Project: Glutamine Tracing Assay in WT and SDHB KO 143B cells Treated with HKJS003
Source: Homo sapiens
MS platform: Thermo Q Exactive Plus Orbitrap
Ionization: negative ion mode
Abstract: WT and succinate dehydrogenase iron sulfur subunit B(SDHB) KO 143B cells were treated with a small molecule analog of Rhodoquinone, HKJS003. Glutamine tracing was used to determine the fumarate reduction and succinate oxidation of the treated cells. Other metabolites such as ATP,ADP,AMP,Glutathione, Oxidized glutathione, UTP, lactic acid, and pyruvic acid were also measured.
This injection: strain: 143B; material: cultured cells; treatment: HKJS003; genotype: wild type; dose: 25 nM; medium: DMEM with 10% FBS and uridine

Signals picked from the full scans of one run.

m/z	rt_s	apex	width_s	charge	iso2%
221.068	276	6.8e4	4	-	-
93.045	276	6.7e4	6	-	-
137.966	276	6.1e4	6	-	-
196.072	276	6.0e4	12	-	-
97.028	276	5.4e4	12	-	-
84.950	277	7.1e4	10	-	-
197.057	277	5.2e4	6	-	-
116.079	277	5.2e4	7	-	-
106.044	279	9.2e4	17	-	-
118.004	279	8.6e4	6	-	-
213.149	279	7.6e4	26	-	-
112.998	279	5.9e4	6	-	-
129.030	279	5.7e4	7	-	-
137.054	279	5.5e4	20	-	-
82.953	280	2.0e5	16	-	-
136.014	280	8.0e4	19	-	-
112.003	280	7.7e4	24	-	-
152.082	280	6.7e4	36	-	-
164.057	280	6.2e4	6	-	-
89.036	280	5.4e4	9	-	-
124.059	280	5.3e4	7	-	-
286.091	280	5.0e4	17	-	-
820.572	282	7.6e4	20	-	-
195.067	283	7.3e4	9	-	-
131.047	283	6.3e4	14	-	-
227.165	283	5.9e4	4	-	-
229.135	284	5.7e4	25	-	-
235.073	285	9.8e4	19	-	-
166.017	286	2.8e5	16	-	-
462.174	286	2.5e5	10	1	-
106.036	286	1.0e5	16	-	-
220.084	286	7.8e4	9	-	-
151.070	286	7.0e4	13	-	-
200.173	286	6.6e4	16	-	-
251.079	286	6.6e4	13	-	-
163.039	286	6.2e4	7	-	-
218.068	287	1.1e5	9	-	-
164.064	287	7.8e4	14	-	-
215.057	287	6.2e4	12	-	-
87.019	287	5.1e4	6	-	-
